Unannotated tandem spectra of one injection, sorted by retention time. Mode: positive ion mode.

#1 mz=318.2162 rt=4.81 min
<mz>102.0910 103.0943 123.1167 124.1203 176.0913 177.0960 178.0957 195.7659 216.1229 217.1269 218.1279 282.0446 318.2169</mz>
<I>106 42 27 12 17 11 12 6 17 26 66 5 999</I>

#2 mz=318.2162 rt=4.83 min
<mz>102.0543 103.0402 110.8896 124.1169 125.0690 135.9911 137.0594 178.0844 185.1701 216.0794 217.1876 218.0619 255.2484 257.1606 258.1651 259.0943 262.0751 273.2457 283.2092 286.1493 300.0895 301.1221</mz>
<I>670 565 106 95 275 123 114 125 110 316 174 999 132 439 203 135 129 211 186 112 255 769</I>

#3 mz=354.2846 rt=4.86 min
<mz>115.0112 175.1587 184.0960 223.1400 241.2767 251.2893 261.1587 274.2394 278.9881 280.0563 293.1477 295.2859 296.0765 300.3294 307.3803 309.2774 313.2006 318.3466 319.3864 322.2574 336.3215</mz>
<I>31 35 48 24 13 45 15 48 35 38 14 42 11 34 47 999 18 13 27 42 120</I>

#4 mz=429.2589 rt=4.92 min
<mz>107.0836 125.0311 165.2095 256.7435 258.2322 259.1594 299.7682 318.9643 329.3336 341.1146 359.0538 360.0851 371.2227 382.3245 383.3274 384.2891 387.1254 393.2987 397.2831 408.6854 411.1779 422.9761</mz>
<I>37 256 26 24 628 28 26 114 27 157 32 28 76 999 73 39 26 40 66 28 231 43</I>

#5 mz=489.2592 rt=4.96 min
<mz>117.9946 125.0326 177.1593 200.1638 221.1732 254.2542 265.1029 299.3186 408.3659 413.2574 416.6609 429.0004 442.3604 444.2919 448.3013 454.2645 457.3412 461.4862 463.0584 471.2483 472.5033 481.1241</mz>
<I>49 56 47 169 134 57 54 44 55 73 53 115 110 75 53 64 39 77 61 221 296 999</I>

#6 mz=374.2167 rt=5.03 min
<mz>86.9540 119.9484 151.0412 206.2580 208.2162 228.0042 273.0905 274.1569 275.2233 276.1716 283.2287 284.2782 293.2970 299.2799 329.1801 333.1507 339.3458 340.6843 342.3044 356.3624 357.1630 364.7799</mz>
<I>78 90 99 138 119 85 155 575 128 441 106 115 373 81 227 80 614 97 343 999 621 114</I>

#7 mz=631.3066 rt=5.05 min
<mz>123.1166 125.0957 133.0882 157.8871 171.1214 202.1069 220.0815 260.1127 286.1289 326.1952 333.1656 342.1918 371.1619 373.1965 399.2122 408.7832 421.1310 441.5343 460.2228 471.4192 584.3051 631.3052</mz>
<I>205 71 17 14 18 87 49 942 40 50 55 30 28 967 47 16 14 17 41 15 45 999</I>

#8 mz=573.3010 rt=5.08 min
<mz>123.1167 125.0959 145.0493 162.0761 202.1073 228.1232 284.1848 326.1976 373.1969 402.2133 526.3038 573.3010</mz>
<I>131 41 30 42 999 45 27 10 116 22 11 186</I>

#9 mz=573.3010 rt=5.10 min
<mz>123.0183 144.9881 202.0492 251.7790 284.0989 331.3090 333.1947 371.2982 372.2039 373.2326 402.3076 403.3211 439.4326 477.0358 503.1604 515.3652 526.3751 527.5461 541.3189 555.3579 556.4916 561.5311</mz>
<I>22 39 999 18 156 23 23 18 21 300 124 24 21 24 27 32 82 25 69 84 28 21</I>

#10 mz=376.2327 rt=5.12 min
<mz>116.1097 142.1610 155.0283 161.9759 178.1884 201.1262 206.0644 250.1745 255.2782 260.1049 264.2768 283.2627 300.3448 313.2538 316.0032 326.0459 335.2043 341.2491 345.1758 358.3081 359.2344 365.2172</mz>
<I>999 183 85 101 79 96 85 87 73 92 65 72 82 391 94 66 114 73 65 403 728 175</I>

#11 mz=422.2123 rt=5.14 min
<mz>98.8593 155.0212 163.0711 166.1465 251.2465 267.1903 276.2703 308.3192 327.2835 330.2643 359.2212 360.2616 363.4100 375.1073 378.2906 379.9286 386.2730 390.3466 403.9659 405.2204 413.3106 422.2078</mz>
<I>168 457 232 145 224 360 285 143 138 183 291 350 268 197 259 165 512 686 901 999 285 259</I>

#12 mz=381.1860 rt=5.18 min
<mz>124.9899 171.1220 189.0244 193.0226 223.1017 237.1485 265.1494 286.7422 297.0589 305.1917 309.3368 317.3315 318.2487 321.3186 336.9005 339.0718 346.3755 349.2216 351.9937 363.2975 364.3718 372.2433</mz>
<I>105 161 138 116 127 106 170 153 153 119 152 140 163 290 249 192 263 828 106 999 238 202</I>

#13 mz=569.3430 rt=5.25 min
<mz>168.1171 202.1598 284.2341 370.3656 402.2574 408.9209 451.4616 462.8677 468.2361 483.2889 487.1206 509.2822 511.2719 525.5596 527.4794 537.3164 538.3530 541.6075 551.2955 552.2993 553.3010 561.0367</mz>
<I>999 186 82 82 143 113 69 69 55 78 88 238 71 103 115 79 61 76 393 154 55 97</I>

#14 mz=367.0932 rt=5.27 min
<mz>115.0139 117.0768 159.1131 163.0849 175.0264 177.1253 193.0277 201.2126 233.1291 234.9155 237.1487 251.1387 255.1724 291.2941 307.0814 309.1673 335.0988 335.8026 340.1306 348.6661 349.3101 350.2397</mz>
<I>74 723 65 37 999 32 81 45 708 44 43 412 42 38 80 853 74 48 238 84 184 47</I>

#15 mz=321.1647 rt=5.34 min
<mz>111.0059 126.9405 139.1553 158.8513 163.1514 171.1501 195.1765 211.1012 229.0062 243.2071 259.3253 261.1132 279.1354 285.2184 286.0928 289.1487 290.1979 291.3510 293.3488 303.2542 304.2404 305.0529</mz>
<I>43 42 62 44 77 87 97 67 45 152 90 147 247 54 67 285 91 82 136 999 185 53</I>

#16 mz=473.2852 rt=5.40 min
<mz>102.0703 123.0715 125.0466 167.0033 184.2123 302.2179 303.0140 315.8878 333.2418 363.3516 371.2596 373.3167 374.3142 413.0653 426.3403 427.4653 441.3634 455.3182 456.3397 458.7711 464.5442 465.3674</mz>
<I>374 107 90 44 181 371 58 98 72 45 52 999 112 52 690 49 96 186 100 71 230 71</I>

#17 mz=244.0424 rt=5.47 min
<mz>102.1132 123.1406 124.0039 167.1062 169.1860 186.1893 194.2054 199.1042 209.0511 220.9831 227.1369</mz>
<I>144 291 222 93 47 492 184 123 58 136 999</I>

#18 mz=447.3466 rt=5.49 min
<mz>85.1143 99.0969 141.0896 197.0683 250.9953 289.2196 307.0322 325.1904 333.8838 351.0825 371.2528 377.2174 380.9819 387.2867 387.9740 405.4080 407.1004 411.2939 429.1934 430.2771 431.2182 439.3443</mz>
<I>278 311 673 110 112 999 635 127 217 231 162 236 96 315 89 105 123 110 446 484 589 110</I>

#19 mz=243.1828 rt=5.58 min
<mz>102.0615 123.1336 140.9445 149.9608 154.1430 155.0515 161.0760 163.1600 173.1011 177.0296 185.0421 193.2007 197.1821 199.1793 201.1566 202.0120 207.1987 215.2180 225.2283 225.9580 229.1497 235.2507</mz>
<I>133 542 210 142 112 319 43 102 488 625 120 999 187 208 105 51 314 614 608 78 120 237</I>

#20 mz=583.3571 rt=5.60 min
<mz>187.1865 244.1360 284.2869 326.3297 341.3177 383.3458 423.4774 443.3081 444.3390 481.2371 485.3872 509.4341 520.4403 523.3506 524.6649 527.4476 538.9295 544.9658 547.3362 551.3879 565.3032 574.7938</mz>
<I>53 647 118 353 284 52 999 51 87 50 170 74 104 98 55 87 47 81 48 49 73 132</I>

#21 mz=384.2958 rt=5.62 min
<mz>163.1015 218.1735 220.2228 223.2674 225.1544 232.1302 236.1882 252.1870 258.2672 280.2474 307.1296 313.2669 321.3751 325.1239 337.4123 343.1804 349.3369 352.2835 353.3373 367.2593 367.8737 370.2630</mz>
<I>117 51 160 60 54 69 52 45 48 44 101 66 141 42 42 43 268 197 42 999 180 64</I>

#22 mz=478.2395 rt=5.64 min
<mz>107.1377 124.9739 128.0232 140.9506 171.9621 190.1385 208.1176 262.2492 290.0363 378.4268 414.1256 420.2467 422.2963 423.1151 433.3693 434.7277 442.0773 446.2646 459.3538 460.3247 461.2321 469.9232</mz>
<I>51 445 92 449 730 49 81 45 999 57 73 43 77 47 109 48 50 47 61 207 613 83</I>

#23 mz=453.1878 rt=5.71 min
<mz>179.1955 258.1677 263.0725 295.7268 309.2265 313.3247 339.9233 366.2021 393.3491 394.4266 395.2019 397.2334 409.2538 412.1388 417.2737 418.3536 424.2505 435.2474 436.1060 438.4374 442.3680 444.4608</mz>
<I>76 76 92 171 90 73 101 78 150 83 160 157 315 136 79 121 81 999 246 215 154 402</I>

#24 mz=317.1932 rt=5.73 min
<mz>149.1519 201.1553 216.1890 217.1952 220.1682 229.2070 243.2189 255.1234 257.0530 258.0766 259.3032 261.0208 271.3376 272.2122 274.1317 275.3199 279.1994 281.1874 285.2167 299.2277 300.3272 301.0339</mz>
<I>130 172 144 304 112 111 263 109 449 173 169 276 104 268 173 92 86 233 153 999 552 539</I>

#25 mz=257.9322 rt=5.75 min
<mz>118.0069 118.9444 123.1032 130.1271 140.9343 158.2007 171.0962 181.9193 184.1050 194.1394 197.1310 198.1658 202.1071 213.1124 216.0713 216.9770 223.2289 226.2725 234.9355 239.3042 240.2629 241.2340</mz>
<I>111 219 235 146 104 115 77 209 304 99 101 217 52 156 84 320 228 51 85 124 999 448</I>

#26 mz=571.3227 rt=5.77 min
<mz>145.0957 202.0851 203.0989 284.2161 341.3586 371.3105 372.3632 387.2491 397.4573 402.2647 423.4771 432.9843 439.4982 453.4427 511.1114 513.5590 518.8422 524.5248 527.2684 536.1708 553.3593 561.0607</mz>
<I>88 999 92 65 55 364 47 67 40 48 48 53 57 67 91 57 40 143 54 38 68 41</I>

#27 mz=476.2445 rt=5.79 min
<mz>119.1445 123.0773 159.1208 176.1138 204.1455 216.1144 244.1226 262.1286 263.2109 293.1567 298.2977 344.3583 374.3083 375.3374 376.3229 395.2243 413.2476 428.4980 431.2571 444.4287 458.3036 459.4065</mz>
<I>28 33 39 30 25 999 81 553 28 25 52 43 24 56 26 25 70 37 413 34 156 408</I>

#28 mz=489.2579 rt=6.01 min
<mz>184.1199 216.0848 257.2038 302.2515 347.6684 349.3436 386.4180 389.2217 413.3166 417.8115 421.4404 429.4045 433.2608 442.3704 445.2917 453.0208 454.5037 457.2065 471.3536 472.3239 473.1045 480.8520</mz>
<I>74 50 71 120 77 50 75 999 62 67 56 78 57 512 93 70 64 58 161 323 71 325</I>

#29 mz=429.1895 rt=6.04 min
<mz>129.1473 132.9600 140.0561 151.0582 191.1504 222.1364 243.1631 261.2201 279.1174 309.2405 319.0082 341.0887 342.1612 369.2302 371.4188 394.1789 397.3041 411.2385 412.2752</mz>
<I>17 133 11 16 13 11 15 21 999 12 48 62 10 13 12 16 21 823 29</I>

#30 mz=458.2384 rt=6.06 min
<mz>123.1093 168.0918 169.1409 216.0699 244.1156 286.2585 287.2665 295.3502 298.2230 326.2068 358.2586 382.0875 395.4137 398.3019 422.3490 423.4495 426.3682 436.8248 440.2885 441.3259 449.8449 450.5338</mz>
<I>83 78 74 999 869 44 81 47 53 95 53 37 42 43 36 45 36 48 84 788 289 55</I>

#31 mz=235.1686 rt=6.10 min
<mz>81.0919 109.0657 113.0518 121.1058 123.0728 127.0890 128.9111 132.9991 137.0781 151.0219 159.0794 168.1710 175.0576 177.1524 180.0173 189.2029 190.1729 193.1512 207.1037 217.1783</mz>
<I>66 74 35 40 71 37 44 39 90 36 54 47 285 84 34 312 41 213 191 999</I>

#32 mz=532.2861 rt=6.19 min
<mz>216.1171 243.2975 318.2537 384.0407 416.3869 441.4226 455.3616 457.4944 473.3251 474.3408 481.4713 482.4208 489.1072 496.5641 497.5647 500.4866 514.5657 515.4551 516.8812 521.5377 523.8061 524.5900</mz>
<I>390 179 280 109 210 84 78 803 117 148 271 209 143 204 303 999 224 607 83 114 248 111</I>

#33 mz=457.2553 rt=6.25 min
<mz>119.0827 123.1307 168.2026 216.0854 244.1880 283.3426 286.2474 307.2491 335.2815 345.2062 355.2778 376.3922 383.4308 392.0105 397.3316 412.2195 413.3726 425.3598 439.3765 440.4112 448.1357 449.1260</mz>
<I>136 320 927 918 999 117 889 168 465 147 116 176 290 134 490 155 171 273 549 319 191 273</I>

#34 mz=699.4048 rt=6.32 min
<mz>202.0627 216.0953 243.2056 284.2557 298.2550 324.0157 385.3559 402.3264 416.3024 459.2634 467.4608 485.3847 486.3378 499.4446 567.4691 581.4575 599.5330 600.5146 613.0772 669.0792 681.6885 682.4689</mz>
<I>400 324 32 54 206 28 57 134 242 37 35 481 40 38 188 431 999 55 35 29 69 66</I>

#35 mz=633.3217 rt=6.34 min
<mz>187.0544 244.2446 262.1226 306.0164 326.3086 333.2846 344.1991 373.2383 399.2730 444.4067 455.4096 532.7148 552.4694 561.6807 567.2806 586.4882 587.5208 601.5286 606.1384 615.4615 616.6037 625.0427</mz>
<I>29 187 468 32 45 37 38 999 40 46 96 78 57 33 52 50 29 60 38 266 32 43</I>

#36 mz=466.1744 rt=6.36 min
<mz>306.0439 335.8032 336.9333 343.3527 351.2361 364.9425 372.3223 376.2395 391.3234 403.4086 406.1854 408.4368 419.3676 423.0278 424.3121 429.9135 431.3296 448.4279 449.2916 450.3586 454.6884 457.7461</mz>
<I>112 171 97 86 114 84 115 94 124 139 334 109 131 234 95 138 238 297 999 125 157 766</I>

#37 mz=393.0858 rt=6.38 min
<mz>139.0933 148.8613 149.9632 154.9690 277.0956 281.3188 293.2842 322.3677 332.1745 333.0157 335.3166 337.0896 340.0204 349.0504 350.0158 358.2103 361.3029 366.6888 374.3463 375.3146 384.7237 385.3268</mz>
<I>233 129 196 791 139 253 252 348 157 364 209 526 459 375 144 302 999 135 276 782 560 274</I>

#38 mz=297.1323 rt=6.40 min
<mz>81.0764 111.1161 128.9541 133.0684 147.0704 149.1024 151.1034 163.0956 167.0345 195.1969 198.8826 209.0672 212.0839 213.1185 237.1550 239.1675 255.2708 261.1230 265.2106 279.2020 280.1378 288.3156</mz>
<I>16 42 40 422 36 22 26 15 12 58 15 15 13 16 51 65 26 51 112 999 27 28</I>

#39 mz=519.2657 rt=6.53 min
<mz>216.1398 217.1494 286.2069 287.2105 302.2476 304.3186 341.2578 389.2858 420.2943 429.3630 441.3378 442.7364 456.8888 458.7854 459.4607 465.4623 469.9082 473.3559 483.3873 487.3594 501.3323 511.2496</mz>
<I>253 283 330 125 165 234 145 110 111 152 260 190 285 171 362 179 132 972 266 999 777 305</I>

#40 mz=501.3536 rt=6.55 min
<mz>184.0478 200.0742 302.0958 329.3604 337.6904 351.2902 361.2820 395.8224 401.3684 414.6899 440.3362 442.3439 444.3789 448.9209 456.3353 470.8230 477.1937 481.7539 483.5782 484.5095 492.3085 493.0173</mz>
<I>235 129 251 130 121 114 139 122 104 236 501 149 236 170 399 263 173 120 936 999 492 114</I>

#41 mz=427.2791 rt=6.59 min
<mz>111.0217 123.1274 128.9951 133.0882 140.1225 185.0558 258.1889 269.2850 277.1598 284.2281 287.2815 315.2676 344.8503 355.9483 367.2231 380.3547 381.4185 382.4543 409.3294 410.3956 418.7524 419.4590</mz>
<I>35 61 112 32 201 30 521 470 34 38 101 66 32 53 70 999 51 58 144 277 138 33</I>

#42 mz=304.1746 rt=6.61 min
<mz>113.0474 188.1946 199.0070 207.0895 221.1110 225.9365 241.0972 245.0354 255.1098 259.2290 263.1165 272.1474 273.0986 284.3575 287.1079 288.2950</mz>
<I>234 11 10 33 16 14 14 10 15 13 72 47 49 19 999 11</I>

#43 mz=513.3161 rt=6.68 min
<mz>216.1261 260.0870 299.2637 305.3026 338.3269 371.3338 372.3317 381.3930 383.3874 448.8839 452.7866 453.5374 455.3873 465.2315 481.4200 484.7477 486.2475 491.9381 495.3381 496.5416 500.4501 504.3270</mz>
<I>612 68 999 67 222 72 71 525 77 72 145 192 138 178 93 135 72 72 453 189 115 253</I>

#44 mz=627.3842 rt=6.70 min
<mz>184.2166 244.2153 302.3073 326.3333 444.3514 467.4964 468.4783 487.5395 494.6028 526.9222 527.5977 541.2421 551.4649 561.6179 566.3223 567.0552 568.7031 569.5903 596.2906 609.5278 610.4266 611.4178</mz>
<I>478 886 527 999 236 773 210 196 231 265 783 178 176 921 172 287 224 286 166 205 219 212</I>

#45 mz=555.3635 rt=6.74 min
<mz>140.0906 166.0983 216.0717 298.1938 341.2459 416.2688 423.3729 424.3311 488.3621 517.4486 537.2430 547.0421</mz>
<I>14 26 142 381 118 28 999 12 41 54 11 10</I>

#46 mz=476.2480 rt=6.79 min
<mz>216.1282 217.1349 244.1354 255.2832 262.1038 276.8145 326.3511 339.0851 344.0887 346.3417 353.9190 358.0085 392.2877 435.3638 438.3615 440.3105 444.3556 458.3034 459.3658 460.3487 461.4177 468.4251</mz>
<I>868 57 191 62 581 43 72 62 37 38 67 37 51 42 48 58 189 255 999 38 40 234</I>

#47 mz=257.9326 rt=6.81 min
<mz>102.1234 102.1273 105.8864 123.1164 134.0700 165.1727 211.2361 216.9103 233.2250 234.8239 234.8826 235.2329 239.1066</mz>
<I>344 357 465 999 430 423 426 568 455 531 871 443 807</I>

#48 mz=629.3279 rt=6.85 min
<mz>177.1246 202.1439 207.7597 244.1228 251.9707 278.8746 300.7025 324.0092 328.3410 335.2822 342.3712 371.1864 528.3260 547.3002 561.9255 563.3575 576.1716 579.6876 590.7548 591.7884 594.5739 611.4433</mz>
<I>176 147 187 163 159 143 229 135 129 199 165 155 166 173 999 198 135 293 625 251 164 496</I>

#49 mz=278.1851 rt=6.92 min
<mz>123.0301 129.0474 141.0907 159.0496 171.1674 172.2088 176.1169 184.1921 216.1942 218.2215 242.1236 258.2744 260.2948</mz>
<I>36 15 11 70 999 23 17 48 96 20 21 111 40</I>

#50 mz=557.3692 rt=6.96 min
<mz>158.9981 166.0894 216.1035 217.1925 218.2406 298.3276 299.2607 300.3053 342.3991 343.3226 423.4373 424.4683 425.5084 437.7399 489.9354 497.3517 499.4849 518.5756 522.2347 525.3822 540.6393 548.5782</mz>
<I>45 106 130 103 99 297 547 314 112 117 201 523 999 59 50 46 71 48 45 92 80 66</I>

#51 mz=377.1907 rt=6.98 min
<mz>83.1122 84.0657 86.1052 107.0406 114.0462 122.0574 123.0411 125.0456 139.0123 140.0446 169.9955 172.9806 191.0409 220.1152 273.1362 275.1134 304.1187 313.1971 317.2174 335.2155 359.3217 360.1968</mz>
<I>79 90 47 59 35 81 110 412 50 111 999 34 102 46 56 42 91 33 32 88 113 579</I>

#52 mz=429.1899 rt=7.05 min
<mz>111.0143 129.0082 132.9820 202.2278 243.1769 279.0980 318.9123 328.7042 341.1251 411.2446 412.2473</mz>
<I>10 13 121 11 30 999 19 24 48 760 61</I>

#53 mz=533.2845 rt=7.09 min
<mz>271.1205 406.3311 409.3260 413.7867 418.7110 443.4154 444.3646 469.4569 470.3958 476.5266 480.6617 481.2680 484.4606 492.3831 498.4264 499.4681 502.3425 503.4402 505.4456 516.4257 517.3446 525.4325</mz>
<I>80 130 845 81 64 159 305 128 785 214 341 170 67 117 326 201 999 75 92 276 843 218</I>

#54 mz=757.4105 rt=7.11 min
<mz>216.1001 260.1677 298.2577 327.3238 342.3029 416.3242 459.4153 460.3650 499.4248 503.4677 543.3884 547.2875 581.6075 591.5104 613.2441 626.6175 635.0372 657.2704 686.5105 697.7293 739.4996 740.4078</mz>
<I>390 261 984 105 818 97 201 235 926 150 999 197 211 108 479 121 130 862 138 98 164 115</I>

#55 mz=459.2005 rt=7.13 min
<mz>119.0932 129.0313 132.9847 134.9678 143.0594 146.9639 149.0308 163.0869 279.1185 293.2761 295.1809 307.2011 311.1408 321.2206 325.2517 399.1297 403.2970 424.4607 427.2395 441.3332 442.4214 450.6674</mz>
<I>33 158 235 133 41 215 54 62 224 238 69 54 605 62 114 38 61 39 999 162 36 44</I>

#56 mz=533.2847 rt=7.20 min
<mz>264.3019 271.9320 294.9570 359.3342 443.2456 457.4286 468.4593 469.2981 473.2252 474.2033 475.3048 486.4614 487.4059 490.0229 501.3070 502.0641 515.5464 516.3533 524.9222 526.2095</mz>
<I>19 16 16 12 244 13 24 983 19 20 15 11 14 13 999 21 26 13 91 32</I>

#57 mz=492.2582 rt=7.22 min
<mz>183.2250 273.7485 308.0402 313.1915 365.2834 375.1982 384.0210 391.0736 392.8149 409.4135 428.3086 429.2625 432.3000 441.3192 443.1582 447.3047 457.1676 466.5506 474.2573 475.1377 476.1093 483.7911</mz>
<I>59 70 47 62 119 47 48 53 664 46 119 61 127 83 999 48 76 69 55 169 71 160</I>

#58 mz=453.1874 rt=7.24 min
<mz>287.2257 309.2938 319.0887 320.7695 331.3173 335.3600 349.6515 355.2776 393.3779 395.3037 404.9278 407.4665 410.9862 417.2173 421.2327 434.6838 435.4657 436.4044 437.0461 441.8404 445.0682 447.4897</mz>
<I>149 250 144 323 253 172 209 142 157 143 296 285 140 244 140 274 999 445 147 761 164 538</I>

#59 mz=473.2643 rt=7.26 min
<mz>216.2021 217.0446 259.1406 307.1751 308.0240 333.1093 340.2205 361.3313 391.0802 401.2139 413.9265 415.2416 417.2537 428.9155 432.2218 434.4602 438.0251 441.3434 455.2812 456.2592 456.9324 465.4432</mz>
<I>183 175 340 126 166 143 139 172 145 130 136 999 332 353 179 142 151 239 473 172 124 481</I>

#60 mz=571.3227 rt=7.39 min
<mz>202.0832 299.3145 324.3206 355.3515 369.3983 371.2413 372.3045 392.3990 402.2832 416.3280 437.8894 438.5080 439.4438 441.5141 512.3372 513.3572 535.3171 539.2418 549.9404 553.4014 554.5783 563.0929</mz>
<I>432 82 53 45 60 999 196 73 54 51 94 95 48 70 50 50 106 74 46 118 126 52</I>

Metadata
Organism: Papio anubis
Acquired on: LTQ Orbitrap Velos (Thermo Scientific)
Study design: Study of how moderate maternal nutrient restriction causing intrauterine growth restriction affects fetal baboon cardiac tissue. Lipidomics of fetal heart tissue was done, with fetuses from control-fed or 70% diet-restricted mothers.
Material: fetal cardiac tissue
Project: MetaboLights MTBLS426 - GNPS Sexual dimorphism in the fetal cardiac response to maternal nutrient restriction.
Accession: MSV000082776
